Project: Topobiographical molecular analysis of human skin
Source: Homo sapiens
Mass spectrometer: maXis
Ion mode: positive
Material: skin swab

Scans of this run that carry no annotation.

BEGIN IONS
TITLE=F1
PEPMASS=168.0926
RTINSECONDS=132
95.083 87
111.006 163
112.044 148
122.055 91
123.078 140
131.102 285
132.057 91
132.107 171
133.050 91
139.065 99
149.117 999
150.121 87
151.076 216
168.090 486
END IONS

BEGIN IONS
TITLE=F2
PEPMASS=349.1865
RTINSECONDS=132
95.013 26
110.035 31
125.058 50
127.038 29
139.037 37
153.054 95
154.061 32
170.059 46
174.107 20
185.080 522
186.083 89
187.082 25
221.043 29
349.183 999
END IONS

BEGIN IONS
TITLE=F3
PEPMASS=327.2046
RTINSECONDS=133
103.074 57
118.101 54
123.115 109
133.085 531
134.088 87
149.128 58
173.153 63
177.111 167
267.266 377
285.278 999
286.280 317
303.291 183
304.291 74
325.166 72
END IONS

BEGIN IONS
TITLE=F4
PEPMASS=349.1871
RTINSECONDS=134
95.012 36
110.037 69
111.041 48
125.058 76
139.037 25
153.054 108
154.059 51
170.055 34
171.098 30
185.080 729
186.084 135
187.086 22
347.163 26
349.182 999
END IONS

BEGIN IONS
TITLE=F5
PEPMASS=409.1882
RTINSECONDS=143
99.043 141
111.047 155
133.085 134
137.059 81
187.076 81
221.080 88
250.165 88
251.160 102
261.128 102
271.121 91
283.168 102
367.189 81
407.189 239
409.185 999
END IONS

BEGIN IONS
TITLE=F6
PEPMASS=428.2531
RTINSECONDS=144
107.065 64
113.059 56
131.070 62
133.089 86
173.081 92
177.110 60
199.095 66
217.106 92
243.128 80
261.133 137
367.195 62
411.221 999
412.227 197
413.227 107
END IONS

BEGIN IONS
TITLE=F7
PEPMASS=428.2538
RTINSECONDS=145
133.082 42
155.070 46
173.081 42
174.083 51
199.099 46
241.144 42
261.133 102
287.148 56
305.155 45
323.168 44
367.191 67
411.222 999
412.229 284
413.220 84
END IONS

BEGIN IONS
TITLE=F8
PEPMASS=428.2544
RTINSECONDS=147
125.996 76
151.099 67
175.094 82
187.099 82
193.083 100
201.103 76
217.107 73
226.134 70
367.190 112
371.112 73
410.666 76
411.220 999
412.226 200
414.231 88
END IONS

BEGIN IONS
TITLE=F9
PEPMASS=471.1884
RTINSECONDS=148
217.107 188
225.110 96
234.087 104
243.078 138
261.131 92
283.121 123
309.043 96
327.196 135
455.252 373
456.249 181
468.189 200
468.251 92
469.166 135
471.183 999
END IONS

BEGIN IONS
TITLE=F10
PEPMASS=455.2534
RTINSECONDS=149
125.058 135
133.084 197
155.068 112
173.080 253
177.112 148
217.102 145
261.129 332
262.138 118
281.104 85
305.163 243
367.191 112
368.211 108
453.231 250
455.247 999
END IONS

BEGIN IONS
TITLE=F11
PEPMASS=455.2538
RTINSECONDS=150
99.042 484
111.042 666
133.084 945
155.070 806
175.097 559
199.095 720
217.104 881
239.142 398
243.121 602
261.131 967
267.148 408
287.146 398
305.160 999
453.228 903
END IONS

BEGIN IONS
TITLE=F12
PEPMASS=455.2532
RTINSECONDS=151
99.044 94
111.043 229
131.068 81
133.084 291
155.070 75
177.111 181
199.094 151
217.103 88
221.139 83
261.131 202
305.159 166
411.220 129
453.213 250
455.248 999
END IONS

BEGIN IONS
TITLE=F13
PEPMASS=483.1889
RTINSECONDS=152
141.056 89
143.058 93
146.041 93
148.074 93
184.056 93
267.151 205
281.131 123
297.112 130
339.139 97
349.089 93
453.874 108
480.237 198
481.245 179
483.182 999
END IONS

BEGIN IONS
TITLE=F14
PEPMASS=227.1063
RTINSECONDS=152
116.064 98
127.112 160
128.042 95
139.053 98
153.136 98
161.063 102
167.070 95
191.074 98
204.088 91
207.130 142
211.135 106
225.111 128
225.145 106
227.103 999
END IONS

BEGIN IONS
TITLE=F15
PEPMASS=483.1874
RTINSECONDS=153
107.051 59
135.039 64
137.058 113
190.043 57
234.071 59
283.150 90
310.123 68
315.121 134
316.126 73
337.164 59
479.242 57
480.235 68
480.684 66
483.184 999
END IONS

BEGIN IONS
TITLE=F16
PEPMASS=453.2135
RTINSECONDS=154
133.030 28
146.061 36
155.126 32
195.121 57
255.123 28
325.157 29
347.140 27
370.067 28
407.449 28
413.119 29
450.183 30
450.538 28
451.213 113
453.208 999
END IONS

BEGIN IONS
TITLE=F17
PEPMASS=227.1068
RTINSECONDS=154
133.105 62
139.051 62
161.063 62
163.939 100
167.147 74
183.076 62
189.046 62
205.083 116
207.051 113
209.084 62
221.048 64
225.107 272
225.147 82
227.104 999
END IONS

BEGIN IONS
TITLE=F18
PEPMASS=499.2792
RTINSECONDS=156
99.043 171
133.085 273
137.060 297
173.079 116
177.112 216
199.094 131
243.123 116
261.135 245
271.095 287
305.154 121
349.183 124
455.246 245
497.255 166
499.274 999
END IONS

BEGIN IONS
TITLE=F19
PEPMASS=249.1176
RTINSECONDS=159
142.038 49
145.020 56
171.079 47
195.100 58
204.074 64
205.086 80
207.050 58
217.144 140
221.045 49
233.067 60
237.087 49
246.163 50
247.100 62
249.115 999
END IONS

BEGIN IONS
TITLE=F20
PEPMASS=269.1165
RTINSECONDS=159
109.100 100
159.081 134
160.053 106
187.078 106
189.053 140
204.075 170
211.208 97
237.111 106
247.027 91
249.111 999
250.117 173
253.143 91
267.155 465
269.117 355
END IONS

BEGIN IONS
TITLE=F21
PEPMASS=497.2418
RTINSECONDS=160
131.069 45
133.085 72
155.068 32
175.095 33
177.110 67
239.146 44
261.128 32
263.093 32
265.147 29
287.150 38
305.159 40
349.185 87
495.235 93
497.235 999
END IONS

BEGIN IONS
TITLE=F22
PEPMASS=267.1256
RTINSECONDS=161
115.053 79
116.061 54
128.060 58
129.069 47
141.069 44
159.079 44
187.074 52
204.075 42
205.082 34
219.100 40
231.102 58
249.111 999
250.114 175
265.141 54
END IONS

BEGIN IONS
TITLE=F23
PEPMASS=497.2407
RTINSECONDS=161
161.093 94
195.117 148
205.029 94
211.071 155
237.109 97
239.149 94
262.055 101
267.154 227
279.137 317
285.115 112
297.145 216
315.154 137
495.238 361
497.236 999
END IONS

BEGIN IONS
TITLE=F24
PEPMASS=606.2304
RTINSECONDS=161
124.046 521
203.072 543
250.109 608
265.104 500
265.136 543
267.156 912
290.179 565
297.164 608
365.135 999
366.138 760
434.180 717
596.601 565
603.277 587
604.211 977
END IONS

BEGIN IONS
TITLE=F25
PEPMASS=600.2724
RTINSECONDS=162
129.068 91
159.079 128
187.073 98
199.089 104
201.049 87
203.073 106
204.072 113
219.104 115
249.112 999
250.115 249
251.127 189
267.122 703
268.123 168
587.327 85
END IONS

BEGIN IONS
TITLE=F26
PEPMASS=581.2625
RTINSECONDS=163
147.040 40
219.101 60
249.107 40
265.143 42
267.152 50
291.125 66
383.169 42
413.900 40
417.158 92
418.152 63
419.173 60
527.312 68
579.205 56
581.256 999
END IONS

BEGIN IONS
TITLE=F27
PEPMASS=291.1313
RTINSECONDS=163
109.068 500
139.054 466
161.061 716
178.050 433
186.091 500
189.055 516
207.052 999
225.087 916
227.176 483
233.068 616
251.085 766
269.114 616
277.094 500
289.169 500
END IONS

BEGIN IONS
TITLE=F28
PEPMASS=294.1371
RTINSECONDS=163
98.012 110
126.043 90
145.017 90
148.057 90
149.128 90
160.055 110
173.076 102
175.055 196
195.881 90
230.105 90
279.141 110
291.123 168
292.124 168
294.133 999
END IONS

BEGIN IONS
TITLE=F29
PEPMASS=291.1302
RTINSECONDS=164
118.036 538
139.051 519
151.039 519
159.083 557
162.066 557
188.066 576
233.064 787
245.092 538
250.134 538
261.128 692
264.115 519
277.092 768
283.147 557
284.131 999
END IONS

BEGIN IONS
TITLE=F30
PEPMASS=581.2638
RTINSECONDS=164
181.053 999
233.014 480
283.131 480
307.008 500
357.249 500
365.133 879
365.165 480
417.155 500
521.250 500
534.547 500
545.492 500
578.089 579
579.214 959
579.256 500
END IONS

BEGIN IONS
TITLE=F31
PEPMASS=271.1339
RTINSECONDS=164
100.990 453
102.068 531
145.016 421
147.115 390
158.963 375
167.149 375
182.073 375
189.045 999
197.105 406
206.112 437
207.053 562
212.014 390
230.086 515
251.083 577
END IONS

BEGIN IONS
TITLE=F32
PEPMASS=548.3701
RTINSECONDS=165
133.084 129
149.043 82
257.125 67
265.108 73
265.162 91
397.244 97
453.095 76
460.283 70
501.292 67
503.306 343
504.307 167
515.998 67
545.191 85
548.363 999
END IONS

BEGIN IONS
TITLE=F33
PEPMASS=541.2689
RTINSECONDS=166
133.086 85
153.055 62
155.069 112
177.118 65
219.100 118
220.104 103
257.141 58
330.051 62
349.183 71
393.212 71
425.164 58
498.497 138
539.266 375
541.263 999
END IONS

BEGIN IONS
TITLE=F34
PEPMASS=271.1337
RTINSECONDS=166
107.084 727
139.049 613
152.058 999
174.067 613
176.082 658
205.095 840
227.101 613
233.065 976
249.116 613
251.127 681
252.161 658
262.138 567
264.138 931
269.118 636
END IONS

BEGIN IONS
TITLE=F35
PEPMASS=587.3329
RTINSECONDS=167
111.042 135
133.084 430
177.111 239
195.124 109
199.094 171
217.112 120
225.111 113
261.131 319
283.177 109
305.159 292
349.186 195
375.199 104
499.281 142
587.327 999
END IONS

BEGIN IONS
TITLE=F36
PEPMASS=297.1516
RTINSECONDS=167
165.069 173
219.078 149
223.080 131
237.091 406
238.091 158
257.246 629
258.250 209
261.126 570
262.131 155
279.137 999
280.142 409
281.138 164
295.144 137
297.149 194
END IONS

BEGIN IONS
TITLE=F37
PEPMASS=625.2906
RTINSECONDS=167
133.085 149
137.058 122
184.072 56
197.078 98
219.107 64
228.066 59
241.141 64
323.140 66
399.148 66
404.065 59
458.142 56
532.706 56
623.293 73
625.283 999
END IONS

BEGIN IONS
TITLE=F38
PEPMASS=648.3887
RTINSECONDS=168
129.054 74
137.056 71
149.060 74
192.060 71
211.077 102
220.144 71
221.135 80
489.177 74
560.095 80
609.789 83
631.351 458
632.354 176
632.552 77
648.381 999
END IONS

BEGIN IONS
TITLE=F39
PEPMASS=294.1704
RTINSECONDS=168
111.042 276
133.085 999
155.069 354
166.091 478
175.095 486
177.110 296
181.047 334
197.109 692
210.113 350
219.121 812
241.136 416
261.133 268
263.147 319
279.139 486
END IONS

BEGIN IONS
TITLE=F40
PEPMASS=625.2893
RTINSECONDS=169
181.048 92
197.081 67
205.043 75
210.090 54
235.125 50
377.037 59
382.193 50
500.899 56
514.202 50
527.889 54
622.368 84
623.233 61
623.282 56
625.282 999
END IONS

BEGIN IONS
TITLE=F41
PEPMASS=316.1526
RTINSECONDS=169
105.030 63
133.085 52
149.058 246
208.102 75
241.098 71
265.141 63
281.137 47
283.148 43
297.146 56
301.098 47
305.156 88
313.143 55
314.147 86
316.148 999
END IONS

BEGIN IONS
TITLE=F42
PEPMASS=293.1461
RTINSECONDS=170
133.085 418
161.064 248
166.086 333
174.072 446
188.103 367
189.044 406
197.110 265
207.056 412
219.123 277
233.067 412
263.143 248
274.166 356
277.097 237
285.162 999
END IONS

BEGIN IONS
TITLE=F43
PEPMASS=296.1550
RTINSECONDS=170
122.069 69
133.062 82
133.087 82
166.090 107
189.042 84
211.074 86
233.064 72
239.236 151
241.137 97
257.245 238
279.141 120
285.161 95
294.146 311
296.151 999
END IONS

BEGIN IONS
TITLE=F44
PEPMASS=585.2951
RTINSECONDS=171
95.060 32
133.084 128
153.087 32
175.097 42
184.050 33
243.087 41
293.141 65
293.184 33
306.164 38
341.093 56
370.139 32
441.677 33
583.292 137
585.287 999
END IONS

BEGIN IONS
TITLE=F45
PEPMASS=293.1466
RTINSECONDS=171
133.093 170
139.047 228
151.044 197
185.077 143
187.029 191
221.140 165
233.068 266
243.109 143
251.078 266
274.169 345
277.089 404
278.099 159
285.161 999
291.118 170
END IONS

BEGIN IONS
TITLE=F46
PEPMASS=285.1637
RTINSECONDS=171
107.085 358
123.041 320
133.082 313
144.075 396
155.102 602
181.049 282
188.099 351
205.194 206
210.119 503
219.113 206
221.139 328
265.143 244
274.164 274
283.150 999
END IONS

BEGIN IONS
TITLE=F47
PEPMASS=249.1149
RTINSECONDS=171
115.054 749
128.060 835
130.041 310
139.052 345
141.069 999
144.057 362
152.057 310
157.066 534
161.093 276
187.074 706
189.089 758
215.072 276
221.113 525
231.098 448
END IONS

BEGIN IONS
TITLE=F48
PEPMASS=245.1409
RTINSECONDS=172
97.100 129
125.095 522
131.083 90
149.067 87
153.088 123
171.100 426
179.104 81
189.112 474
190.111 132
201.105 81
207.098 165
211.132 210
236.083 84
245.138 999
END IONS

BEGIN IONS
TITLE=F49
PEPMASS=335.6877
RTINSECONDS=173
99.042 61
133.085 74
197.107 64
208.099 81
230.110 76
252.126 110
263.148 64
274.140 90
316.178 200
316.680 159
324.694 56
327.172 999
327.673 258
328.173 149
END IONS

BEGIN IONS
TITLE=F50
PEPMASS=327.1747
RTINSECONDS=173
133.085 459
186.085 294
196.100 262
230.111 757
241.134 475
252.125 512
261.132 302
263.148 262
285.276 999
286.282 322
296.151 270
305.153 258
316.180 838
316.680 769
END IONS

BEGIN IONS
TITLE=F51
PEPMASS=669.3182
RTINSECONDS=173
188.070 24
199.064 22
313.092 24
335.156 30
368.185 28
399.145 25
409.000 25
467.778 24
584.046 24
588.528 23
615.370 36
649.277 25
667.325 28
669.311 999
END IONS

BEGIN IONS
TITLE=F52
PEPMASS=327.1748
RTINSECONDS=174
133.084 587
197.107 190
208.100 300
219.123 218
230.115 406
252.125 338
263.146 188
267.266 256
274.140 230
285.277 625
286.278 228
316.179 779
316.681 408
327.170 999
END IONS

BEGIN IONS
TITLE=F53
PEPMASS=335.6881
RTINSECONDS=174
133.085 94
208.098 105
230.111 178
241.135 88
251.081 67
252.126 106
274.137 115
316.178 341
316.679 152
317.160 59
319.168 59
327.169 999
327.670 332
328.175 211
END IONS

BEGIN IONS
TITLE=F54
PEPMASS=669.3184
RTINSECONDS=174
95.064 588
207.055 470
242.115 470
245.144 549
251.160 588
256.985 490
341.194 509
371.085 450
538.337 470
613.343 999
660.849 490
666.362 470
667.303 842
667.388 470
END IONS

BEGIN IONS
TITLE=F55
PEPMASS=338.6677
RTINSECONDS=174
122.064 192
135.078 175
144.076 152
185.113 175
228.142 147
241.135 158
263.121 164
303.138 192
327.667 463
328.175 226
336.156 310
337.106 440
337.151 226
338.664 999
END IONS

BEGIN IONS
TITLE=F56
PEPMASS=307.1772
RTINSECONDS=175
133.086 607
144.075 926
155.098 413
166.090 816
177.111 879
188.102 774
199.128 214
210.116 361
221.138 340
232.127 230
254.138 204
290.170 220
296.181 999
297.184 330
END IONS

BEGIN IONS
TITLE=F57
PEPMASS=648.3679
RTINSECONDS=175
99.044 92
110.071 105
111.042 87
133.083 103
177.112 126
261.130 80
287.146 78
305.160 126
327.203 85
393.215 71
631.353 999
632.356 337
633.352 140
646.295 71
END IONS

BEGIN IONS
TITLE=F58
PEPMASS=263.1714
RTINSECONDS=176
131.051 72
145.015 80
175.063 151
182.105 999
189.113 95
193.072 146
217.049 134
219.089 223
227.163 82
235.060 100
243.122 113
245.137 98
261.110 123
261.143 90
END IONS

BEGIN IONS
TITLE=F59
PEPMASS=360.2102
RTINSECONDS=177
133.085 288
163.074 125
177.110 104
219.117 131
230.113 206
241.136 117
274.139 122
331.170 107
349.182 999
349.685 545
350.185 185
357.169 155
357.669 420
358.168 195
END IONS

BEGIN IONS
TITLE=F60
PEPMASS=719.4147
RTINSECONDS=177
133.082 518
177.111 318
209.058 372
221.140 799
265.161 300
349.184 363
538.462 281
675.380 445
715.329 409
716.341 363
717.344 263
717.384 291
717.566 281
719.409 999
END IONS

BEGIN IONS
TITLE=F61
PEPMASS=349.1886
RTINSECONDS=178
133.085 329
175.095 79
177.109 88
185.113 999
186.118 140
219.120 123
230.112 127
241.136 136
252.124 167
263.148 83
305.156 101
338.193 589
338.693 387
339.197 92
END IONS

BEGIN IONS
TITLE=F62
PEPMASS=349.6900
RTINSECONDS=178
133.085 163
177.110 80
185.114 999
186.117 144
208.100 104
230.112 172
252.125 185
261.129 73
274.136 135
296.151 70
303.137 102
338.196 102
338.693 273
339.193 130
END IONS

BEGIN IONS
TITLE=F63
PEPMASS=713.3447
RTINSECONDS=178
98.094 617
163.072 705
201.085 646
269.069 676
285.118 705
379.675 881
439.220 734
571.335 734
619.865 793
623.663 705
654.331 823
699.820 734
710.334 676
711.327 999
END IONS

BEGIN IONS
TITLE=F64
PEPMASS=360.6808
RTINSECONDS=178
105.031 251
155.068 141
163.074 130
177.106 182
252.127 141
305.156 130
331.163 130
349.184 268
349.684 488
350.188 330
357.666 141
358.163 165
358.668 199
360.676 999
END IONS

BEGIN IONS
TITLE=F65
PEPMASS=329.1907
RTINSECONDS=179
133.085 536
144.075 320
155.098 159
166.089 491
177.112 412
188.102 363
199.124 193
210.115 269
221.138 250
232.128 187
318.194 992
318.696 533
319.198 171
329.186 999
END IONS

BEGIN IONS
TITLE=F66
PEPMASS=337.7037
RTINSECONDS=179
133.086 167
144.076 70
166.089 60
177.111 76
188.103 119
210.115 82
219.119 66
232.128 114
277.094 58
318.193 154
318.696 74
329.186 999
329.688 222
330.187 66
END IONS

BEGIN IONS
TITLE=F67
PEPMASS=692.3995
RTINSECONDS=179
99.045 85
111.042 50
133.085 50
155.072 30
199.090 36
230.080 25
548.962 27
587.352 41
675.379 543
676.382 139
677.385 84
689.312 26
690.375 30
692.406 999
END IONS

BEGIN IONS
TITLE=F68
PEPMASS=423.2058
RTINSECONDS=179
123.044 168
161.063 168
163.073 134
167.070 999
168.073 205
169.065 145
181.088 142
193.085 466
219.102 138
263.124 157
323.120 145
355.155 302
387.185 171
405.187 265
END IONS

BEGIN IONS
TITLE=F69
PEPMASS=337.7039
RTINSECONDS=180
133.086 194
166.088 119
177.110 70
188.101 133
210.115 148
232.129 134
254.141 78
318.194 290
318.697 123
319.198 61
326.708 92
329.186 999
329.688 304
330.188 78
END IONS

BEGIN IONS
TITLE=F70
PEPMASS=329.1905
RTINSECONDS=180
133.085 443
166.089 207
177.112 374
188.101 435
210.116 516
221.138 342
232.127 251
254.140 192
311.126 617
318.195 677
318.698 489
319.196 185
327.216 226
329.186 999
END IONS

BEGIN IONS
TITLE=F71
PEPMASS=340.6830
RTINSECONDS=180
105.032 233
133.085 115
163.075 192
166.087 90
185.113 80
188.101 135
224.010 72
329.181 176
329.688 409
330.191 186
338.099 119
338.173 127
339.169 117
340.679 999
END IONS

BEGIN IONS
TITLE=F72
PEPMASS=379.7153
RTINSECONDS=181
133.085 74
230.114 51
252.126 53
263.148 41
274.139 42
296.152 47
360.206 300
360.707 167
361.208 58
368.719 203
369.221 179
371.197 999
371.698 338
372.199 104
END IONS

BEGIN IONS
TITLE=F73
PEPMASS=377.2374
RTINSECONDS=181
133.085 146
177.110 51
230.113 60
241.134 55
252.125 52
360.206 934
360.708 288
361.207 65
368.720 556
369.220 271
369.722 60
371.197 999
371.700 296
372.197 77
END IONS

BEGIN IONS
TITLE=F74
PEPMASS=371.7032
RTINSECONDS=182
133.086 589
177.110 203
208.100 269
209.150 213
230.112 229
252.126 457
263.146 172
274.137 316
305.156 176
349.184 195
360.205 442
360.708 999
361.209 309
369.717 201
END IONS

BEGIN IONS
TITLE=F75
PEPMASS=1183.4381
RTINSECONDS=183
185.037 37
205.083 69
206.081 35
265.101 37
402.163 36
419.176 39
420.173 32
440.137 38
441.152 111
598.246 61
599.250 33
603.205 999
604.208 339
605.210 119
END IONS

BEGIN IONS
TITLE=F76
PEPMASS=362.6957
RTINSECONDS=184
133.086 150
163.075 63
166.089 79
177.110 81
188.100 111
210.118 80
232.127 61
351.198 370
351.701 816
352.202 407
359.681 70
360.207 174
360.711 58
362.691 999
END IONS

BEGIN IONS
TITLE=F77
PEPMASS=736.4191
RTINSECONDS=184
99.044 487
125.060 250
136.074 156
287.150 169
359.172 162
395.209 175
437.239 169
543.303 175
545.204 162
567.972 162
711.896 156
719.406 999
720.406 605
721.418 225
END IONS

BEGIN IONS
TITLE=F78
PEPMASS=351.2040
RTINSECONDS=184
133.085 627
155.100 162
166.089 198
177.110 520
188.102 319
199.123 310
210.114 253
221.137 359
232.129 363
254.142 197
340.208 999
340.710 496
341.212 200
349.219 183
END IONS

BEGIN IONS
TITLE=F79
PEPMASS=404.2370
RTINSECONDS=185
99.043 63
133.085 142
177.111 87
263.148 67
274.139 61
296.151 81
347.165 64
393.209 999
393.712 589
394.213 197
401.195 70
401.722 183
402.197 64
402.225 87
END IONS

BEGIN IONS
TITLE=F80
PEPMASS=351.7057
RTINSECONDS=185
133.086 773
144.075 384
166.089 538
177.111 447
188.103 664
199.123 334
210.113 601
221.140 271
232.130 280
265.166 244
318.699 226
340.709 899
341.210 407
351.702 999
END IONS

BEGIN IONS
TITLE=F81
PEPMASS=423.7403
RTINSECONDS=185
167.069 524
355.152 189
356.156 185
387.183 314
404.233 321
404.732 171
405.189 528
412.743 407
413.250 207
415.222 999
415.723 385
416.227 178
421.186 178
423.735 464
END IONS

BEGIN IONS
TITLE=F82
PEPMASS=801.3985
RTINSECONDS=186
151.126 42
173.098 45
240.127 47
248.088 42
334.072 49
409.712 49
418.658 57
427.224 59
490.269 42
496.199 59
498.261 87
513.256 45
582.640 44
801.389 999
END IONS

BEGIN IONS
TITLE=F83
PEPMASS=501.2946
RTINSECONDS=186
133.084 205
239.152 126
243.120 196
245.143 142
287.140 155
305.161 177
349.182 126
437.237 168
490.268 999
490.770 424
491.270 322
498.254 272
498.773 285
499.270 272
END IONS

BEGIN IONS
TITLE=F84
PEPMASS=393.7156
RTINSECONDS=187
99.043 203
133.085 511
177.111 208
197.108 217
232.126 235
252.124 353
274.142 244
283.175 203
382.218 475
382.720 497
383.224 240
383.726 217
390.730 384
392.190 999
END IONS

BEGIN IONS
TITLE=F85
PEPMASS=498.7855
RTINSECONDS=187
133.085 236
181.048 158
415.245 211
479.280 362
479.773 186
487.786 366
488.293 313
488.788 193
490.270 999
490.772 471
491.276 208
496.303 289
497.276 190
498.780 482
END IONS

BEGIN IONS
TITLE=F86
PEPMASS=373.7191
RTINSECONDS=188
133.084 999
144.075 294
166.089 524
177.111 537
188.102 718
199.123 211
210.114 597
221.136 437
232.128 665
254.141 351
276.155 267
362.722 775
363.224 429
371.236 264
END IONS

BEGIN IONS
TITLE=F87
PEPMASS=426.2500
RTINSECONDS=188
99.044 195
133.083 371
155.072 212
177.110 306
219.121 303
241.136 253
263.149 291
285.160 378
307.172 238
415.222 999
415.724 751
416.229 339
423.736 171
424.239 301
END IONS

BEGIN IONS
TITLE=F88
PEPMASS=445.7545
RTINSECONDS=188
133.083 115
177.111 126
274.137 82
337.697 77
426.246 95
426.744 138
434.756 344
435.261 334
435.758 153
437.236 999
437.737 331
443.271 123
443.767 110
445.748 351
END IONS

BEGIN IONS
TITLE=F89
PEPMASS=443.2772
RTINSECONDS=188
133.086 95
177.109 86
296.149 100
307.174 91
413.250 86
426.247 176
426.745 148
434.758 999
435.259 386
435.763 129
437.233 658
437.738 229
438.234 91
443.272 431
END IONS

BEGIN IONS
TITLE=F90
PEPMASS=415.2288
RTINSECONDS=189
133.085 228
177.111 78
252.126 72
263.148 73
274.138 103
285.161 71
296.152 65
393.208 71
404.232 570
404.734 335
405.235 115
412.745 280
413.247 225
415.223 999
END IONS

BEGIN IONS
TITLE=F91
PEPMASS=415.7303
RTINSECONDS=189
133.085 550
177.111 242
252.124 343
263.148 213
274.137 478
296.152 290
318.164 183
393.208 219
404.231 999
404.733 907
405.234 319
412.745 491
413.245 451
413.747 229
END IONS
